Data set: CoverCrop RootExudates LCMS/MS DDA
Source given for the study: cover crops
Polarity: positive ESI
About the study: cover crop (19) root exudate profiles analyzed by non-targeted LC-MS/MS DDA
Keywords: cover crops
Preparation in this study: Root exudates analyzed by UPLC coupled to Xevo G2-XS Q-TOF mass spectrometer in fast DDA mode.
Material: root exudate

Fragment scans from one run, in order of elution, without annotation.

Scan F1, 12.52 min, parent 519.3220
               m/z relative abundance
           211.111                100
           212.119                 10
           124.077                  8
           504.284                  6
           180.122                  5
           274.173                  4
           265.036                  4
           262.225                  4
           250.154                  3
           317.204                  3
           488.453                  3
           473.245                  3

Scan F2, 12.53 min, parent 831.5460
               m/z relative abundance
           831.537                100
           355.072                 75
           281.190                 28
           355.062                 23
           221.090                 16
           281.052                 14
           385.228                 12
           415.245                 11
           706.583                 11
           115.111                 11
           605.428                 11
           445.119                  9
           391.297                  9
           510.255                  9
           578.145                  9
           750.665                  9
           797.820                  9
           295.174                  9
           377.084                  9
           577.131                  8
           652.592                  8
           223.059                  8
           224.156                  8
           564.375                  8
           465.797                  7
           508.464                  7
           786.236                  7
           117.088                  7

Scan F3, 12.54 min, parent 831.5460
               m/z relative abundance
           355.069                100
           429.096                 57
           504.129                 39
           221.094                 31
           575.766                 28
           281.063                 25
           118.093                 22
           692.455                 18
           303.206                 17
           191.135                 16
           356.068                 14
           805.565                 14
           115.077                 13
           356.080                 13
           429.081                 13
           454.732                 12
           507.296                 12
           503.101                 12
           559.905                 12
           604.249                 12
           773.619                 12
           813.416                 12
           281.048                 11
           535.080                 11
           593.824                 11
           789.512                 11
           718.322                 10
           746.225                 10

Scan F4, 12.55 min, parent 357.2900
               m/z relative abundance
           172.128                100
           203.151                 87
           125.138                 61
           131.092                 61
            69.075                 52
           257.212                 45
           266.121                 42
            87.024                 39
            99.048                 35
           357.285                 35
            95.083                 34
           131.008                 34
           173.097                 34
           218.151                 34
           127.015                 30
           202.129                 30
           273.128                 30
            98.106                 28
           137.126                 28
           165.087                 28
           213.164                 27
           340.258                 27
           111.117                 25
           114.896                 25
           189.132                 25
           238.150                 25
           256.871                 25

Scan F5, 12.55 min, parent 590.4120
               m/z relative abundance
           278.173                100
           444.359                 92
           215.095                 81
           302.215                 78
           479.176                 70
           387.135                 68
           171.120                 65
           572.019                 62
           123.942                 59
           291.229                 57
           296.914                 57
           109.101                 54
           308.196                 54
           287.169                 51
           316.121                 51
           376.889                 51
           454.965                 51
           549.315                 51
           231.107                 49
           234.077                 49
           273.105                 49
           313.194                 49
           335.138                 49
           364.276                 49
           479.219                 49
           557.595                 49

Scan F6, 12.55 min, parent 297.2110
               m/z relative abundance
            88.029                100
           187.126                 91
            95.091                 76
           221.098                 62
           200.145                 61
           146.107                 54
           256.262                 49
           184.123                 45
           255.110                 43
           107.087                 39
           268.114                 39
           257.051                 37
           213.116                 36
           214.099                 34
           284.057                 33
           156.081                 32
           231.058                 32
           162.128                 30
           195.114                 30
           209.109                 30
            95.084                 28
           171.988                 28
           195.065                 28
           212.142                 28
           223.145                 28
           228.070                 28
           254.095                 28
           269.191                 28

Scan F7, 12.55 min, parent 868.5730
               m/z relative abundance
           868.578                100
           142.066                 15
           860.554                  8
           387.200                  8
           719.940                  8
           771.414                  7
           289.243                  6
           680.940                  5
           214.150                  5
           772.079                  5
           841.883                  5
           679.354                  4
           811.418                  4
           665.391                  4
           421.160                  3
           505.255                  3
           590.422                  3
           598.103                  3
           733.045                  3

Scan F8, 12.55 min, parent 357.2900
               m/z relative abundance
           317.208                100
           247.256                 87
           215.111                 64
           300.275                 64
           272.248                 62
           343.251                 54
           216.174                 41
           255.215                 41
           174.125                 37
            69.067                 35
           165.161                 35
           111.117                 33
           340.230                 33
            68.056                 32
            95.090                 32
            97.100                 32
           202.147                 32
           351.009                 32
           115.052                 30
           181.050                 30
           342.246                 30
           107.086                 29
           112.120                 29
           145.106                 29
           339.271                 29

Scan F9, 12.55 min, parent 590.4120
               m/z relative abundance
           573.292                100
           396.130                 93
           205.132                 80
           305.252                 73
           352.270                 68
           487.421                 68
           289.003                 63
           493.203                 63
           227.106                 59
           338.097                 59
           539.436                 59
           259.149                 51
           333.155                 51
           531.329                 51
           143.065                 49
           313.056                 49
           340.204                 49
           574.287                 49
           326.200                 46
           370.060                 46
           380.747                 46
           572.481                 46
           107.973                 44
           284.135                 44
           379.803                 44

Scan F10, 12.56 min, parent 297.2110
               m/z relative abundance
           241.093                100
           269.124                 55
           197.102                 47
           256.261                 39
           253.188                 30
           269.214                 29
           147.122                 29
           211.111                 28
           166.101                 25
           255.106                 25
           157.016                 23
           198.045                 22
           267.101                 18
           157.086                 16
           161.060                 16
           189.153                 16
            65.041                 16
           165.070                 16
           199.136                 14
           280.218                 14
           137.097                 14
            72.051                 13
           117.145                 13
           227.100                 13
           267.188                 13
           268.196                 13
           269.201                 13
            97.068                 12

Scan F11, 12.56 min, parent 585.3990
               m/z relative abundance
           250.169                100
           250.179                 99
           528.303                 31
           527.195                 28
           133.085                 26
           305.108                 20
           544.402                 19
           513.339                 18
           401.252                 17
           411.270                 17
           490.264                 16
           495.223                 16
           386.256                 15
           177.168                 14
           179.070                 14
           227.003                 14
           579.301                 14
           303.153                 14
           499.082                 14
           549.409                 14
           567.345                 14
           568.503                 14
           273.065                 13
           369.215                 13
           284.034                 12

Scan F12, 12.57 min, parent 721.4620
               m/z relative abundance
           663.464                100
           684.382                 41
           187.144                 34
           249.171                 27
           501.847                 25
           663.934                 25
           689.418                 25
           115.079                 24
           691.944                 24
           699.472                 23
           298.193                 21
           693.403                 21
           421.339                 20
           602.424                 20
           630.063                 20
           658.925                 20
           361.254                 19
           683.269                 19
           143.082                 18
           281.191                 18
           383.165                 18
           407.192                 18
           483.874                 18
           567.641                 18
           650.459                 18
           689.446                 18
           698.771                 18

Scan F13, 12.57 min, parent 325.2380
               m/z relative abundance
           285.101                100
           255.211                 41
           265.106                 15
           186.134                 13
           207.037                 13
           270.226                 13
            55.059                 12
           185.062                 12
           105.070                 12
           284.107                 12
           284.276                 12
           209.078                 11
           130.129                 10
           135.040                 10
           288.239                 10
           243.886                 10
           285.300                 10
           296.235                 10
            69.077                  9
            96.919                  9
           159.076                  9
           186.987                  9
           284.198                  9
           310.249                  9
            83.081                  9
           186.124                  9
           216.133                  9
           270.126                  9

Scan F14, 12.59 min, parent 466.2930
               m/z relative abundance
           425.284                100
           426.300                 31
           425.260                 18
           389.382                 17
           123.113                 13
           297.137                 12
           420.288                 12
           206.053                 11
           433.233                 11
           140.962                 10
           177.091                 10
           371.082                 10
           431.317                 10
           187.993                  9
           408.292                  9
           456.473                  9
           304.158                  9
           324.126                  9
           391.106                  9
           385.176                  8
           109.064                  8
           288.115                  8
           406.334                  8

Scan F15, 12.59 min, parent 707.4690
               m/z relative abundance
           707.466                100
           657.911                 56
           660.358                 33
           587.371                 26
           437.230                 23
           410.999                 22
           667.408                 21
           550.456                 20
           633.481                 18
           411.753                 17
           526.319                 17
           301.075                 17
           451.215                 17
           689.879                 17
           371.243                 16
           115.076                 15
           342.294                 15
           383.024                 15
           516.228                 14
           338.058                 12
           435.325                 12
           464.294                 12
           255.158                 11
           370.129                 11
           459.376                 11
           527.298                 11
           639.392                 11

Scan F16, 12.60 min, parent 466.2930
               m/z relative abundance
           425.284                100
           426.295                 48
           379.294                 41
           216.092                 36
           427.263                 36
           133.085                 35
           425.272                 35
           231.082                 31
           385.311                 30
           254.142                 29
           297.030                 29
            71.082                 28
           142.159                 25
           384.324                 25
           426.246                 25
           426.280                 25
           128.053                 24
           425.217                 24
           436.787                 24
           337.110                 23
           343.217                 22
           368.344                 22
           392.105                 22
           448.391                 22

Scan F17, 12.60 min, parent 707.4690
               m/z relative abundance
           707.473                100
           380.388                 11
           690.430                 10
            57.072                  9
           411.065                  8
           557.210                  7
           555.288                  7
           444.270                  7
           175.096                  6
           673.502                  6
           391.031                  6
           423.322                  6
           455.231                  6
           608.967                  6
           267.176                  6
           443.303                  5
           351.160                  5
           667.290                  5
           264.095                  5
           297.172                  5
           419.270                  5
           622.409                  5
           233.181                  4
           251.952                  4
           285.028                  4
           661.046                  4

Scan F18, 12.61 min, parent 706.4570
               m/z relative abundance
           706.454                100
           565.488                 76
           688.681                 62
           456.322                 53
           617.410                 50
           426.123                 44
           678.396                 44
           173.158                 43
           428.349                 39
           242.151                 38
           227.177                 36
           247.195                 36
           556.508                 36
           659.438                 36
           694.046                 36
           217.079                 33
           536.687                 33
           661.387                 33
           301.144                 30
           360.024                 30
           617.382                 30
           665.367                 30
           666.418                 30
           671.510                 30
           341.138                 29
           346.098                 29
           351.225                 29
           361.907                 29

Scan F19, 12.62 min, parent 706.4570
               m/z relative abundance
           487.308                100
           660.400                 79
           533.297                 72
           358.246                 67
           663.935                 63
           358.975                 60
           634.936                 60
           301.062                 53
           486.146                 53
           431.314                 51
           510.296                 51
           644.379                 51
           338.326                 46
           465.279                 46
           663.448                 46
           693.068                 46
           341.145                 44
           391.069                 44
           453.151                 44
           468.806                 44
           429.766                 42
           437.794                 42
           579.309                 42
           666.348                 42
           690.524                 42

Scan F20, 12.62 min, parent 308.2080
               m/z relative abundance
           266.995                100
           267.011                 54
           180.914                 30
           267.160                 28
           206.999                 28
           265.175                 23
           107.082                 19
           136.028                 16
           268.029                 16
           264.127                 15
           250.975                 15
           177.175                 15
           252.137                 15
            95.081                 14
           123.114                 14
           187.100                 14
           222.130                 14
           250.965                 14
           278.155                 14
           164.112                 13
           266.132                 13
           136.047                 12
           173.100                 12
           196.107                 12
           228.974                 12
           239.092                 12
           251.965                 12
           304.279                 12

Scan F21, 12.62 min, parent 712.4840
               m/z relative abundance
           572.476                100
           647.348                 71
           111.119                 67
           544.304                 64
           546.325                 64
           355.199                 57
           607.378                 57
           398.049                 55
           164.062                 52
           296.991                 52
           485.286                 52
           623.896                 52
           666.711                 52
           234.173                 50
           317.221                 48
           453.303                 48
           665.437                 48
           668.456                 48
           694.342                 48
           418.183                 45
           641.423                 45
           378.099                 43
           413.159                 43
           495.318                 43
           552.637                 43
           669.013                 43

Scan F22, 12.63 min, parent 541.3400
               m/z relative abundance
           174.137                100
           469.366                 84
           535.820                 79
           289.119                 74
           327.212                 74
           413.132                 71
           178.110                 66
           261.102                 63
           283.104                 63
           284.272                 63
           279.209                 58
           268.901                 55
           245.052                 53
           332.212                 53
           429.066                 53
           441.807                 53
           244.917                 50
           189.020                 47
           269.246                 47
           413.328                 47
           473.325                 47
           500.364                 47

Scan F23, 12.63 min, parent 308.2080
               m/z relative abundance
           250.966                100
           267.006                 53
           266.996                 53
           251.972                 38
           279.161                 34
           251.954                 32
           279.092                 32
           293.208                 32
           268.011                 30
           269.014                 29
           237.160                 25
           141.070                 24
           252.144                 21
           278.183                 21
           252.972                 20
           293.219                 20
           210.126                 20
           164.936                 19
           205.125                 18
           164.080                 17
           237.141                 17
           267.993                 17
           144.095                 16
           211.024                 16
           212.048                 16
           278.154                 16
           223.132                 16
           265.185                 16

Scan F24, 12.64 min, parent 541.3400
               m/z relative abundance
           324.781                100
           149.028                 76
           525.355                 76
           281.850                 59
           412.252                 49
           413.278                 47
           495.331                 47
           523.464                 47
           328.128                 45
           369.243                 43
           481.303                 41
           109.099                 39
           282.234                 39
           373.366                 39
           221.138                 37
           268.178                 37
           304.192                 37
           328.199                 37
           299.116                 35
           307.102                 35
           370.181                 35
           481.419                 35
           501.949                 35
           505.110                 35

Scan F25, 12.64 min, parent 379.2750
               m/z relative abundance
           338.342                100
            95.088                 71
           121.104                 40
            97.103                 38
           135.117                 36
           128.107                 36
            83.087                 33
           339.343                 33
           149.135                 29
            67.055                 28
            69.072                 27
           109.104                 26
           303.296                 26
           125.099                 25
           167.145                 24
           142.127                 24
           114.090                 23
            83.092                 19
           255.260                 17
           319.264                 17
           163.148                 15
           240.066                 15
           139.114                 14
           164.154                 13
           181.202                 12
           191.182                 12
           339.356                 11
           111.118                 11

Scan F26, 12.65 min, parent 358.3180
               m/z relative abundance
           341.021                100
           277.194                 60
           246.237                 51
           217.111                 46
           342.245                 41
           342.024                 35
           179.097                 32
           165.076                 31
           286.252                 31
           179.088                 29
           148.116                 28
           341.010                 28
           161.092                 26
           220.843                 26
           289.189                 26
           204.091                 25
           299.155                 25
           302.073                 23
            69.077                 22
           276.232                 21
           319.056                 21
           319.224                 21
            96.091                 20
            97.104                 20
           114.068                 20
           116.049                 20
           199.038                 20
           243.128                 20

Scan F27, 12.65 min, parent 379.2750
               m/z relative abundance
           338.345                100
           121.103                 37
            95.086                 29
           135.119                 25
            83.088                 20
           163.155                 17
            69.070                 16
           303.305                 15
           149.132                 15
           111.084                 14
           339.352                 13
           149.140                 13
           111.118                 13
            81.073                 12
           321.320                 12
           114.089                 11
           125.095                 11
           123.121                 11
            97.098                 10
           128.112                 10
           123.115                 10
           177.164                 10
           139.117                 10
            67.055                  9
           114.096                  9
           107.085                  9
           213.142                  9
            97.065                  8

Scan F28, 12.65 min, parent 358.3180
               m/z relative abundance
           341.016                100
            95.087                 67
           151.044                 41
           324.991                 40
           341.008                 35
           148.118                 34
           340.269                 32
           156.949                 29
           140.054                 28
           233.186                 28
           326.977                 26
           248.200                 23
           100.972                 22
            71.088                 21
           163.148                 21
           312.098                 21
            81.069                 20
           272.062                 20
           116.054                 19
           259.088                 19
           272.112                 19
           279.191                 19
           284.156                 19
           325.988                 19

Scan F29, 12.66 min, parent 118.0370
               m/z relative abundance
            77.042                100
            77.036                 26
            77.050                 18
            78.043                 10
            50.017                  8
            51.021                  8
            51.026                  8
           116.049                  6
            58.064                  5
           115.052                  5
            78.047                  4
            89.041                  4

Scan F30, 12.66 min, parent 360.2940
               m/z relative abundance
           161.044                100
           162.058                 84
           191.097                 61
           290.216                 55
           151.156                 53
           116.056                 47
           126.099                 41
           203.090                 41
           130.082                 39
           189.070                 39
           260.139                 39
           344.260                 39
           194.158                 37
           187.146                 35
           206.112                 35
           245.140                 35
           255.115                 35
           327.963                 35

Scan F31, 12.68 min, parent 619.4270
               m/z relative abundance
           108.088                100
           211.114                 57
           367.293                 27
           213.118                 22
           189.012                 20
           379.240                 19
           605.174                 18
           529.155                 17
           296.175                 16
           348.386                 16
           607.541                 16
           189.123                 15
            81.065                 13
           162.034                 13
           191.122                 13
           282.992                 13
           359.196                 13
           339.263                 12
           365.209                 12
           434.333                 12
           593.322                 12

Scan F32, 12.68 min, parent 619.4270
               m/z relative abundance
           619.429                100
           578.338                 13
           117.087                 12
           117.095                 11
           276.259                 11
           506.292                 10
           531.369                  9
           233.183                  7
           279.169                  6
           293.121                  6
           335.220                  6
           578.412                  6
           211.124                  5
           579.336                  5
           277.099                  5
           326.161                  5
           395.276                  5
           175.128                  5
           252.195                  5
           282.202                  5
           536.280                  5
           305.138                  4
           608.769                  4
           157.090                  4
           177.140                  4
           211.112                  4
           281.191                  4
           297.182                  4

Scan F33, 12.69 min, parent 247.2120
               m/z relative abundance
           124.087                100
            93.073                 15
            91.057                 12
           107.062                 11
           107.085                 11
            81.069                 11
           125.093                  9
           140.048                  8
            91.062                  7
           232.111                  7
            83.061                  6
           217.105                  6
           141.020                  5
            67.055                  5
            80.048                  5
           220.111                  5
           135.116                  5
           148.077                  5
           206.149                  5
           103.056                  5
           125.088                  4

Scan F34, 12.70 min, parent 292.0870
               m/z relative abundance
           277.095                100
            91.054                 82
           116.994                 47
           145.101                 47
           161.117                 38
           251.043                 31
           133.104                 25
           251.164                 24
           221.122                 23
           250.221                 22
           121.112                 21
           209.112                 20
           249.151                 20
           235.200                 18
           262.161                 18
           105.067                 17
           133.068                 17
           179.067                 17
           277.108                 17
           290.099                 17
           149.127                 17
           235.123                 17
           251.233                 17
           252.903                 17
           142.075                 16

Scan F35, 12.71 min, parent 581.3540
               m/z relative abundance
           219.028                100
           491.162                 63
           252.196                 57
           327.155                 53
           515.287                 51
           564.466                 46
           570.462                 46
           177.120                 33
           545.364                 30
           400.201                 26
           513.382                 26
           260.156                 25
           355.239                 25
           408.362                 23
           453.387                 23
           293.192                 22
           331.202                 22
           564.355                 22
            99.115                 21
           218.052                 21
           281.246                 21
           326.260                 21
           491.254                 21
           268.170                 20
           378.345                 20
           539.578                 20
           152.102                 19
           281.127                 19

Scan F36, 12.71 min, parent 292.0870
               m/z relative abundance
           235.139                100
           249.163                 89
           262.159                 77
           249.143                 66
           167.092                 63
           277.093                 63
           167.061                 49
           222.115                 44
           199.153                 42
           263.105                 42
           264.101                 42
           274.216                 42
           276.085                 42
           139.118                 40
           141.110                 40
           193.084                 40
           123.077                 37
           187.081                 37
           231.109                 37
           246.121                 37
           250.967                 37
           145.099                 35
           234.134                 35
           277.175                 35
            93.031                 33
           223.129                 33
           223.151                 33
           278.113                 33

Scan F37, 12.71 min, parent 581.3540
               m/z relative abundance
           152.112                100
           252.198                 36
           538.344                 22
           465.220                 19
           152.101                 18
           297.076                 18
           564.169                 17
           463.251                 14
           107.967                 13
           541.407                 13
           547.940                 13
           283.052                 12
           367.736                 12
           466.860                 10
           270.199                 10
           148.045                  9
           547.386                  9
            84.081                  9
           455.117                  9
           554.323                  9
           170.116                  8
           326.229                  8
           479.303                  8
           522.339                  8
           539.289                  8
           564.454                  8

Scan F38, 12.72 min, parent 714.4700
               m/z relative abundance
           262.189                100
           679.518                 97
           520.276                 94
           680.487                 86
           423.956                 80
           590.369                 80
           528.299                 77
           327.138                 71
           445.283                 71
           460.141                 71
           488.209                 71
           574.482                 71
           425.904                 69
           565.136                 69
           166.125                 66
           211.090                 66
           220.132                 66
           546.336                 66
           260.124                 63
           383.254                 63
           230.205                 60
           280.162                 60
           645.451                 60
           165.010                 57
           335.287                 57
           547.313                 57
           698.554                 57
           123.941                 54

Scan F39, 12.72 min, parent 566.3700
               m/z relative abundance
           465.534                100
           566.373                 72
           442.815                 51
           224.148                 45
           133.089                 43
            83.088                 42
           283.843                 37
           427.229                 34
           512.518                 34
           311.314                 33
           461.967                 33
           525.392                 33
           539.011                 33
           204.004                 30
           443.933                 30
           485.785                 30
           510.386                 30
           165.930                 28
           272.115                 28
           523.988                 28
           262.147                 26
           429.249                 26
           478.310                 26
           489.779                 26
           549.433                 26
           552.464                 26
           557.052                 26

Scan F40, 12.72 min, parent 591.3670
               m/z relative abundance
           591.374                100
           381.315                 14
           322.660                 10
           171.115                  7
           551.321                  7
           260.199                  6
           346.798                  6
           550.351                  6
           133.091                  5
           252.265                  5
           441.806                  5
           571.360                  5
           204.096                  5
           235.073                  5
           284.140                  5
           335.219                  5
           406.879                  5
           475.151                  5
           180.127                  4
           533.756                  4
           221.040                  4
           305.143                  4
           334.230                  4
           504.329                  4

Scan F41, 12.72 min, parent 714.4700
               m/z relative abundance
           546.335                100
           641.945                 67
           599.103                 50
           395.795                 44
           227.129                 39
           651.484                 39
           157.123                 37
           419.102                 37
           299.809                 36
           471.358                 36
           641.423                 36
           216.142                 33
           253.013                 33
           395.898                 31
           327.199                 30
           630.286                 30
           237.170                 29
           297.272                 29
           462.501                 29
           503.334                 29
           683.520                 29
           322.949                 27
           325.119                 27
           361.915                 27
           391.340                 27
           663.877                 27
           133.085                 26
           285.125                 26

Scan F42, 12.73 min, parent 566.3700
               m/z relative abundance
           297.280                100
           310.961                 58
           423.207                 52
           538.668                 44
           320.112                 29
           303.145                 27
           303.195                 27
           531.378                 27
           485.398                 26
           188.100                 25
           284.212                 25
           444.815                 25
           560.323                 25
           149.023                 24
           179.105                 22
           221.143                 22
           268.166                 22
           323.088                 22
           345.266                 22
           369.247                 22
           496.438                 22
           133.083                 21
           313.149                 21
           181.092                 20
           387.044                 20
           426.402                 20

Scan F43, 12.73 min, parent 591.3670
               m/z relative abundance
           591.366                100
           164.138                 36
           468.895                 35
           457.121                 27
           419.275                 25
           313.074                 17
           506.344                 13
           574.338                 13
           551.410                 12
           460.344                 12
           555.278                 11
           255.172                 11
           397.148                 11
           285.162                 10
           534.441                 10
           267.000                 10
           514.477                 10
           231.101                  9
           500.349                  9
           569.671                  9
           580.258                  9

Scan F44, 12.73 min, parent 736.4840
               m/z relative abundance
           736.488                100
           566.027                  4
           467.376                  4
           580.314                  2
           673.236                  2
           479.787                  2
           722.894                  2
           662.483                  2
           583.680                  2
           624.365                  1
           354.396                  1
           673.453                  1
           679.064                  1
           221.119                  1
           310.073                  1
           484.699                  1
           588.111                  1
           691.961                  1
           423.281                  1
           101.071                  1
           273.213                  1
           689.510                  1

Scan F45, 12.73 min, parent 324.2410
               m/z relative abundance
           281.131                100
           119.086                 81
           308.226                 72
           283.259                 58
           296.234                 58
           282.156                 56
           237.161                 51
           282.122                 51
           242.243                 49
           253.176                 49
            93.070                 47
           137.094                 47
           225.073                 47
           255.100                 47
           294.239                 47
           309.152                 47
           128.057                 44
           250.170                 44
           283.275                 44
           284.288                 44
           252.947                 42
           284.310                 42

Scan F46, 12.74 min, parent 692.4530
               m/z relative abundance
           659.336                100
           457.337                 69
           579.367                 56
           629.485                 53
           569.321                 50
           117.098                 48
           280.261                 45
           651.230                 45
           655.411                 45
           245.090                 40
           666.444                 40
           676.253                 39
           259.248                 37
           282.133                 37
           677.777                 37
           462.349                 35
           511.244                 35
           244.034                 34
           282.192                 34
           345.914                 34
           517.296                 34
           209.152                 32
           347.191                 32
           575.215                 32
           608.387                 32
           649.431                 32
           652.446                 32
           117.092                 32

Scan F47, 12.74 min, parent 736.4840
               m/z relative abundance
           736.492                100
           695.572                  2
           243.150                  2
           567.940                  2
           397.228                  1
           641.448                  1
           679.266                  1
           307.225                  1
           406.230                  1
           505.313                  1
           487.332                  1
           571.387                  1
           597.705                  1
           445.200                  1
           464.341                  1
           482.794                  1
           709.375                  1

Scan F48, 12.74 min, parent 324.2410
               m/z relative abundance
           283.263                100
           280.112                 62
           184.117                 55
           284.294                 50
           289.285                 29
            95.057                 27
           285.209                 27
           282.126                 26
           182.096                 21
           143.096                 21
           127.087                 20
           227.071                 20
           270.187                 20
           180.081                 18
           229.154                 18
           131.051                 17
           224.139                 17
           284.052                 17
           179.068                 16
           239.023                 16
            80.947                 15
           221.131                 15
           229.170                 15
           249.066                 15
           268.213                 15
           294.218                 15
           309.202                 15

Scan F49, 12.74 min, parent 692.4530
               m/z relative abundance
           692.462                100
           310.179                  4
           447.289                  4
           166.090                  3
           664.410                  3
           590.380                  3
           160.105                  2
           549.324                  2
           674.653                  2
           452.371                  2
           490.474                  2
           629.932                  2
           632.365                  2

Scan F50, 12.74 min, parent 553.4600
               m/z relative abundance
           533.262                100
           512.227                 97
           315.154                 87
           290.065                 76
           424.248                 76
           415.337                 71
           327.162                 66
           436.327                 66
           451.930                 63
           461.389                 63
           170.195                 61
           256.261                 55
           375.257                 55
           536.506                 55
           171.095                 53
           195.114                 53
           240.148                 53
           253.190                 53
           468.304                 53
           477.412                 53
           536.340                 50
           261.176                 47
           275.119                 47
           297.093                 47
           353.217                 47
           486.334                 47
           525.380                 47

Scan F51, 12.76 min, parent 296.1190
               m/z relative abundance
           281.133                100
           212.113                 96
           256.264                 88
           176.112                 84
            83.089                 77
           224.143                 70
           182.099                 68
           266.098                 52
           156.188                 51
           281.216                 51
           240.092                 48
           239.164                 43
           200.037                 41
           212.150                 41
           281.115                 39
           188.113                 38
           237.014                 38
           255.144                 38
           238.162                 36
           278.093                 36
           121.100                 35
           280.124                 35
            95.087                 32
            97.071                 32
           186.184                 32
           211.108                 32
           129.067                 30
           136.087                 30
